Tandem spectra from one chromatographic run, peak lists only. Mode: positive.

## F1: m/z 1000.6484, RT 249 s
1000.648 (10000)
998.625 (782)
378.267 (353)
337.098 (439)
324.254 (369)

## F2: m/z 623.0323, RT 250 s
623.033 (10000)
558.014 (2247)
541.003 (680)
540.003 (7661)
477.985 (2566)
475.987 (1305)
457.974 (355)
455.981 (1003)
415.965 (926)
413.970 (858)
393.961 (1369)
353.944 (405)
351.947 (469)
331.940 (753)
289.926 (385)

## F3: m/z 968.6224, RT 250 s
968.620 (10000)
966.610 (452)
951.601 (204)
950.607 (230)
284.253 (1254)

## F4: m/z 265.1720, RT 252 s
265.172 (10000)
237.173 (802)
196.125 (1218)
195.123 (8071)
194.114 (629)
181.104 (4663)
180.096 (5513)
179.088 (6006)
168.107 (777)
166.114 (657)
166.076 (1571)
165.106 (798)
165.071 (5293)
153.067 (703)
152.096 (1604)
152.056 (627)
151.089 (2302)
151.053 (1858)
137.034 (981)
136.073 (613)
125.068 (877)
123.053 (1149)

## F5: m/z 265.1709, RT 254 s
265.173 (10000)
222.115 (807)
196.124 (689)
195.121 (5962)
181.103 (3591)
180.097 (5156)
179.089 (4648)
167.124 (717)
166.113 (1086)
166.077 (974)
165.106 (800)
165.072 (3501)
152.095 (1357)
151.090 (1517)
151.049 (1155)
137.068 (779)
137.037 (703)
126.052 (584)
125.068 (619)
123.048 (1176)
98.052 (703)
96.035 (640)

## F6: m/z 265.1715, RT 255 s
265.170 (10000)
222.111 (994)
196.129 (1100)
195.122 (8364)
191.088 (1051)
181.104 (3386)
180.095 (3640)
179.089 (6353)
168.106 (832)
167.122 (1121)
166.116 (1072)
166.077 (1206)
165.071 (3828)
152.095 (2744)
151.088 (1798)
151.053 (1368)
139.051 (931)
136.079 (1079)
123.051 (825)
120.042 (988)
111.046 (698)
96.037 (740)

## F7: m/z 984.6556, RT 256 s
984.651 (10000)
982.632 (1022)
337.088 (381)

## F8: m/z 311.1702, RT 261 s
237.090 (1525)
219.079 (309)
210.094 (1538)
209.092 (10000)
191.078 (2371)
182.098 (219)
181.093 (384)
163.077 (261)
153.020 (2468)
125.020 (340)
123.040 (225)
111.002 (1214)
107.006 (265)
104.991 (261)

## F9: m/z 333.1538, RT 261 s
333.154 (3811)
292.966 (615)
277.088 (774)
274.952 (397)
252.895 (366)
174.127 (360)
172.920 (556)
150.029 (869)
149.025 (10000)
123.079 (657)
116.945 (371)
104.989 (3958)
98.932 (482)

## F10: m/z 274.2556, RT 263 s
274.254 (10000)
256.245 (1577)
254.231 (464)
230.223 (404)
228.206 (293)
194.970 (373)
109.060 (266)
106.043 (472)
102.048 (717)
98.931 (753)
88.029 (1090)
70.014 (523)

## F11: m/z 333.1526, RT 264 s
333.152 (1807)
308.930 (494)
292.973 (392)
250.962 (443)
194.969 (422)
188.120 (336)
176.960 (463)
150.028 (768)
149.026 (10000)
136.038 (402)
134.960 (341)
124.896 (361)
106.024 (402)
104.990 (3237)
98.942 (351)

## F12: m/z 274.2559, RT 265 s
274.255 (10000)
256.243 (1105)
230.224 (581)
202.985 (447)
154.906 (485)
134.954 (466)
116.946 (798)
106.042 (517)
88.029 (466)

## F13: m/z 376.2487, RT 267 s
376.249 (10000)
358.237 (307)
343.217 (81)
303.172 (554)
302.170 (2795)
294.171 (275)
293.170 (1614)
292.185 (3123)
276.160 (130)
275.156 (965)
274.171 (107)
219.088 (213)
218.104 (690)
210.106 (166)
209.103 (1644)
208.118 (445)
126.016 (148)
125.032 (272)

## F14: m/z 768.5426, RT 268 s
399.236 (447)
398.233 (10000)
394.263 (599)
393.276 (284)
378.256 (221)
377.252 (1575)
376.249 (6211)

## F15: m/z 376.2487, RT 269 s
376.249 (10000)
358.238 (335)
343.213 (138)
303.171 (782)
302.170 (2715)
294.174 (266)
293.169 (1392)
292.971 (138)
292.184 (3367)
276.158 (178)
275.157 (745)
274.956 (77)
259.146 (73)
219.089 (159)
218.103 (698)
210.105 (281)
209.102 (1847)
208.117 (595)
191.093 (101)
126.016 (226)
125.034 (375)
116.945 (75)

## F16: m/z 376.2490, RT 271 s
376.249 (10000)
358.239 (318)
343.209 (72)
303.173 (581)
302.171 (2791)
294.174 (184)
293.170 (1242)
292.184 (2649)
276.160 (196)
275.156 (806)
274.175 (134)
261.127 (61)
220.090 (84)
219.090 (161)
218.105 (707)
210.091 (250)
209.103 (1504)
208.119 (630)
191.090 (87)
126.013 (75)
125.032 (254)
110.029 (155)

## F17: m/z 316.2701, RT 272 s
252.952 (534)
161.099 (687)
155.108 (701)
150.029 (1539)
149.025 (10000)
147.085 (590)
135.079 (499)
123.078 (555)
123.042 (631)
121.063 (541)
116.946 (548)
109.060 (881)
107.043 (541)
104.991 (3723)
98.929 (714)
95.037 (506)
87.000 (555)
83.037 (728)
81.019 (1089)
66.999 (471)

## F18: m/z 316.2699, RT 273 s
292.963 (435)
252.951 (554)
215.005 (467)
194.969 (417)
150.029 (1058)
149.024 (10000)
139.048 (492)
137.062 (429)
134.958 (1226)
116.946 (672)
105.993 (703)
104.990 (3479)
98.929 (547)
95.037 (703)
91.013 (454)

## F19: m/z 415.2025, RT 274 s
136.046 (553)
135.043 (1688)
133.027 (549)
120.049 (1064)
119.046 (10000)
107.044 (1512)
104.019 (293)
91.008 (643)

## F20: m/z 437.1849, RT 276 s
437.188 (10000)
435.265 (765)
263.141 (534)
227.041 (619)
104.949 (1075)

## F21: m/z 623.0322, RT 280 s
623.031 (10000)
558.014 (3275)
541.003 (982)
540.003 (8193)
477.985 (2818)
475.988 (1625)
457.977 (562)
455.979 (1313)
415.964 (1514)
413.969 (976)
395.954 (418)
393.960 (1544)
353.942 (526)
351.947 (693)
331.941 (886)
329.944 (398)
289.925 (529)

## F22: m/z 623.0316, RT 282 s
623.032 (10000)
559.015 (435)
558.015 (2984)
541.006 (1242)
540.003 (8340)
478.985 (396)
477.984 (3374)
475.987 (2048)
457.979 (594)
455.980 (1587)
415.963 (938)
413.968 (1244)
395.957 (407)
393.961 (1519)
353.942 (545)
351.946 (740)
331.939 (1006)
289.925 (467)

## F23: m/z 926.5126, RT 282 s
923.020 (825)
610.247 (466)
408.160 (283)
407.157 (1329)
300.249 (247)
222.072 (1158)
205.063 (1451)
204.060 (10000)
187.051 (402)
186.048 (2047)
168.035 (1095)
138.019 (1296)
126.016 (3430)

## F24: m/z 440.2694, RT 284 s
437.189 (519)
391.143 (463)
301.247 (738)
300.243 (2751)
299.243 (10000)
268.242 (1182)
172.992 (482)
154.977 (1057)
95.041 (744)
70.016 (569)

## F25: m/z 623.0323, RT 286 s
623.033 (10000)
559.014 (359)
558.013 (2685)
541.005 (796)
540.003 (7446)
478.980 (379)
477.985 (3061)
475.988 (1383)
457.979 (390)
455.981 (1189)
415.962 (959)
413.968 (821)
393.962 (1396)
373.955 (422)
351.946 (477)
331.939 (672)
289.926 (425)

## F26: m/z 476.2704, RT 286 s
421.215 (434)
420.213 (1848)
419.209 (10000)
401.196 (986)
363.158 (437)
339.240 (648)
308.101 (243)
307.097 (404)
301.247 (278)
300.244 (820)
299.241 (3552)
251.029 (474)
194.976 (1149)
176.963 (238)
120.927 (536)

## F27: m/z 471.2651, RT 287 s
419.208 (2009)
363.158 (664)
325.124 (429)
307.093 (1064)
301.249 (378)
300.245 (2227)
299.241 (10000)
251.027 (1008)
222.940 (406)
172.990 (1145)
154.977 (1116)
151.116 (578)
120.928 (458)
109.063 (504)
98.941 (1288)
85.054 (446)

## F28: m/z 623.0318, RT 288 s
623.032 (10000)
559.019 (406)
558.013 (2375)
541.007 (948)
540.003 (8223)
478.984 (400)
477.984 (2992)
475.989 (1351)
457.979 (536)
455.980 (836)
415.964 (1217)
413.969 (919)
395.959 (378)
393.961 (1357)
351.948 (622)
331.941 (509)
291.921 (386)

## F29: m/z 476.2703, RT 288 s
421.218 (486)
420.214 (1927)
419.209 (10000)
401.200 (858)
363.161 (1768)
323.148 (457)
321.219 (316)
319.142 (325)
307.090 (2366)
300.246 (1287)
299.241 (3474)
251.026 (2588)
194.976 (1018)
120.927 (712)

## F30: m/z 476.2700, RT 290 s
420.216 (2103)
419.210 (10000)
401.196 (1707)
364.167 (602)
363.162 (2507)
337.137 (510)
307.091 (3577)
299.243 (3230)
251.025 (2932)
194.978 (723)
120.930 (588)
120.040 (468)
116.032 (552)
83.036 (538)
80.899 (588)

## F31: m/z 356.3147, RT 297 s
356.315 (10000)
338.311 (454)
321.275 (620)
318.228 (460)
296.283 (1010)
274.955 (927)
110.027 (428)
104.991 (518)
98.933 (716)

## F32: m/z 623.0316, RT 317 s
623.032 (10000)
559.018 (479)
558.015 (3323)
541.002 (1035)
540.003 (9525)
477.984 (3841)
475.988 (2390)
457.975 (474)
455.980 (1873)
415.963 (1248)
413.969 (1359)
393.961 (1914)
353.942 (651)
351.950 (748)
333.936 (437)
331.937 (1262)
291.923 (501)
289.929 (613)
125.954 (437)

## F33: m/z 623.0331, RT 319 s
623.032 (10000)
558.012 (3289)
541.005 (1128)
540.003 (8710)
477.984 (3263)
475.989 (1696)
457.976 (403)
455.980 (1424)
415.961 (1283)
413.967 (1045)
395.956 (531)
393.961 (1489)
353.945 (450)
351.946 (517)
331.940 (1048)
329.944 (376)
291.923 (447)
289.926 (580)
287.931 (384)
269.916 (447)

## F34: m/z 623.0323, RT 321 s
623.032 (10000)
558.013 (2468)
541.006 (1265)
540.002 (7779)
477.984 (3499)
475.987 (1333)
457.976 (452)
455.981 (1369)
415.964 (962)
413.971 (1035)
393.959 (1228)
353.944 (595)
351.946 (718)
331.942 (433)
329.945 (432)

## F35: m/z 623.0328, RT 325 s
623.032 (10000)
559.016 (386)
558.013 (3093)
541.005 (916)
540.003 (8397)
478.980 (420)
477.983 (3491)
475.986 (1699)
455.981 (1450)
415.962 (821)
413.969 (1082)
393.960 (1475)
353.941 (383)
351.945 (562)
331.943 (692)

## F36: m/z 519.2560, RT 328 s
519.258 (10000)
517.376 (602)
517.340 (421)
363.161 (254)
268.976 (281)
186.968 (231)
153.020 (257)
128.913 (401)
104.950 (341)

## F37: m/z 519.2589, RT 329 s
519.257 (10000)
517.367 (1113)
517.289 (130)
307.093 (191)
228.960 (101)
175.006 (124)
160.985 (115)
128.915 (182)

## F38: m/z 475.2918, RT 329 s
473.339 (2632)
419.236 (580)
365.164 (431)
364.162 (2133)
363.160 (8018)
308.098 (2510)
307.095 (10000)
252.033 (681)
251.026 (7681)
228.961 (410)
186.966 (713)
128.915 (543)
121.071 (388)

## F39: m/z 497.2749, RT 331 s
497.276 (10000)
495.249 (463)
441.208 (1801)
337.079 (444)
310.106 (509)
186.966 (1180)
181.020 (763)
104.948 (1364)

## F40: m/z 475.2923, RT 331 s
473.340 (4102)
420.226 (390)
419.226 (760)
365.171 (575)
364.162 (2480)
363.161 (9053)
325.107 (442)
308.097 (2922)
307.094 (10000)
271.185 (356)
255.033 (352)
252.030 (1635)
251.025 (9810)
128.915 (356)
124.046 (338)

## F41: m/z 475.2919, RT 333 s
473.342 (1802)
420.225 (255)
419.226 (1209)
364.164 (1823)
363.160 (8193)
315.174 (291)
308.096 (1941)
307.094 (10000)
291.994 (237)
269.038 (248)
252.030 (847)
251.026 (8887)
228.957 (391)
174.997 (269)
147.083 (323)
146.967 (312)
128.916 (240)
104.950 (628)

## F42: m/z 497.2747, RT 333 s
497.274 (10000)
495.240 (369)
442.205 (418)
441.210 (2246)
385.142 (447)
337.090 (531)
104.948 (403)
83.040 (359)

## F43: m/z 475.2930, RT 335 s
473.340 (1301)
419.229 (592)
365.166 (344)
364.163 (1610)
363.161 (8721)
325.107 (220)
308.097 (1394)
307.094 (10000)
252.029 (1109)
251.026 (7812)
174.982 (234)
104.950 (214)

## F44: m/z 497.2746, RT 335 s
497.276 (10000)
443.222 (210)
442.209 (337)
441.211 (2725)
252.026 (154)
225.054 (180)
186.968 (322)
104.951 (287)

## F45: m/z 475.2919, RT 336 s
473.336 (458)
420.234 (276)
419.225 (712)
365.167 (228)
364.164 (2065)
363.160 (7876)
325.107 (225)
309.101 (266)
308.098 (2251)
307.094 (10000)
269.036 (334)
253.032 (276)
252.030 (1396)
251.026 (9893)
174.984 (312)
147.082 (364)

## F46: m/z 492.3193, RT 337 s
475.298 (326)
441.217 (626)
420.237 (698)
419.221 (1683)
365.166 (311)
364.164 (2563)
363.160 (10000)
325.104 (233)
308.101 (643)
307.094 (5610)
252.032 (357)
251.026 (2915)
186.964 (262)
104.948 (528)

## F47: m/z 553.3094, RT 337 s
550.624 (1355)
497.278 (322)
476.298 (378)
475.294 (901)
420.228 (813)
419.230 (2302)
365.166 (831)
364.164 (2284)
363.160 (10000)
308.093 (397)
307.093 (3745)
268.981 (364)
251.024 (1350)
247.070 (341)
228.960 (719)
226.965 (388)
222.943 (701)
138.946 (425)
128.916 (425)
104.949 (500)

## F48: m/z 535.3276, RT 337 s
533.326 (341)
515.286 (408)
498.280 (1652)
497.275 (10000)
475.302 (387)
441.210 (1740)
420.224 (574)
419.229 (1876)
385.161 (366)
364.160 (1486)
363.160 (6841)
309.153 (437)
309.111 (366)
308.104 (554)
307.094 (3403)
282.264 (520)
266.132 (391)
253.086 (429)
252.035 (429)
251.028 (1610)
186.966 (429)
128.914 (441)

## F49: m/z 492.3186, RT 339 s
441.206 (643)
419.227 (2749)
364.164 (2812)
363.163 (10000)
308.098 (865)
307.093 (5986)
252.031 (611)
251.026 (2264)
244.935 (464)
186.971 (566)
184.862 (534)
179.050 (420)
160.989 (439)
104.949 (1539)

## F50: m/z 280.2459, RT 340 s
219.082 (3828)
218.085 (5483)
135.081 (4058)
123.077 (6455)
114.054 (4343)
105.027 (6455)
100.028 (4285)
97.030 (3887)
91.007 (4229)
81.021 (10000)
79.006 (3943)
67.001 (4514)

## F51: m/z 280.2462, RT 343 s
194.973 (4172)
191.057 (8569)
149.100 (3999)
117.030 (8398)
109.059 (10000)
97.023 (4058)

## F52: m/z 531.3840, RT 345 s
531.384 (10000)
458.400 (914)
363.162 (1606)
307.095 (1211)
228.961 (1599)
214.941 (815)
132.948 (571)
80.900 (518)

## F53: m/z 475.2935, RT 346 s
473.309 (324)
419.227 (820)
375.287 (1520)
364.165 (2598)
363.162 (7759)
353.307 (352)
308.099 (1278)
307.094 (10000)
252.028 (1121)
251.026 (8721)
232.976 (310)
184.860 (310)
162.018 (320)
146.969 (320)
137.021 (343)
128.066 (412)

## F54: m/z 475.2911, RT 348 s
420.225 (806)
419.226 (856)
375.285 (1109)
364.164 (2036)
363.159 (8965)
325.113 (442)
308.100 (1346)
307.094 (10000)
252.029 (1611)
251.026 (8047)
244.935 (381)
228.961 (811)
186.968 (513)
147.080 (569)
104.950 (844)

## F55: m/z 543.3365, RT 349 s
543.340 (4924)
541.306 (682)
540.537 (414)
524.826 (309)
487.271 (778)
486.108 (668)
476.299 (313)
409.238 (456)
408.235 (2114)
407.232 (10000)
296.987 (309)
266.871 (442)
228.961 (1327)
186.965 (304)

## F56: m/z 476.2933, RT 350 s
476.293 (10000)
474.278 (2181)
422.233 (177)
421.230 (142)
420.232 (387)
418.217 (393)
404.321 (375)
403.319 (683)
389.322 (136)
381.329 (149)
364.166 (334)
363.160 (1461)
309.111 (126)
308.098 (375)
307.093 (2507)
252.029 (294)
251.026 (2227)
228.961 (354)
186.967 (164)
128.915 (177)
128.068 (230)
86.048 (184)

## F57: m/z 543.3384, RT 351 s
543.338 (5913)
541.294 (458)
540.536 (374)
477.366 (587)
476.297 (468)
409.239 (424)
408.235 (3555)
407.233 (10000)
322.170 (646)
321.166 (468)
279.133 (483)
259.998 (335)
232.104 (463)
228.964 (941)
214.942 (547)
198.062 (340)
186.969 (385)
176.038 (345)
151.038 (374)
123.078 (542)

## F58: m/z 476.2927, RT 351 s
476.294 (10000)
474.277 (5435)
421.224 (181)
420.226 (831)
419.231 (626)
418.215 (446)
403.317 (527)
381.336 (466)
365.167 (245)
364.162 (493)
363.158 (2087)
308.098 (385)
307.093 (2532)
252.029 (476)
251.026 (2903)
249.087 (167)
244.933 (172)
228.960 (243)
128.914 (162)
104.950 (689)

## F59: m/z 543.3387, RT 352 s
543.337 (4429)
541.371 (293)
487.272 (426)
477.367 (479)
409.231 (397)
408.236 (3020)
407.233 (10000)
396.245 (310)
351.165 (467)
268.974 (285)
228.960 (694)
186.967 (417)
132.950 (392)
128.917 (285)
104.951 (430)
80.899 (368)

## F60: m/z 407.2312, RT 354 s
407.231 (10000)
351.166 (401)
244.933 (553)
186.968 (797)
184.861 (1052)
160.987 (498)
104.948 (2450)
80.900 (869)

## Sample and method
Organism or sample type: Paenibacillus peoriae
Acquired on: impact HD
Medium: DSMZ medium 830
Setting: growth temperature 30 C
Extract: methanol
Strain: DSM 8320
Study: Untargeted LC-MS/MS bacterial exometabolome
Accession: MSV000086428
